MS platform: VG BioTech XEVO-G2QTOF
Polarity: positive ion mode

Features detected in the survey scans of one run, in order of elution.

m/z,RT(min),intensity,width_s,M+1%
451.235,6.34,1.8e2,2,-
151.073,6.34,1.7e2,9,-
549.266,6.34,4.9e2,5,-
527.222,6.34,2.7e2,7,-
375.161,6.34,1.8e2,5,-
171.137,6.34,1.5e2,4,-
472.261,6.34,1.4e2,4,-
169.120,6.34,1.4e2,7,-
527.241,6.36,7.5e2,6,-
435.254,6.36,6.1e2,6,-
599.284,6.36,5.3e2,5,-
535.353,6.36,3.9e2,4,-
543.256,6.36,3.2e2,5,-
170.087,6.36,3.1e2,4,-
130.008,6.36,2.9e2,10,-
506.299,6.36,2.3e2,7,-
151.077,6.36,1.5e2,8,-
155.085,6.36,1.5e2,6,-
197.156,6.36,1.3e2,11,-
339.108,6.39,2.4e2,14,-
123.077,6.39,2.1e2,5,-
311.196,6.39,1.6e2,7,-
283.168,6.40,3.7e2,8,-
409.340,6.40,1.6e2,5,-
112.019,6.41,3.2e2,8,-
281.154,6.41,2.4e2,6,-
205.071,6.43,5.1e2,4,-
391.123,6.43,3.0e2,4,-
1073.536,6.43,2.5e2,3,-
408.289,6.43,1.6e2,4,-
436.249,6.43,1.3e2,7,-
130.966,6.43,1.3e2,8,-
609.274,6.44,4.6e2,5,-
603.352,6.44,3.1e2,4,-
109.028,6.44,2.5e2,3,-
517.279,6.44,2.5e2,8,-
626.269,6.44,2.5e2,4,-
893.457,6.44,1.9e2,3,-
551.293,6.44,1.5e2,4,-
1073.515,6.45,4.1e2,4,45
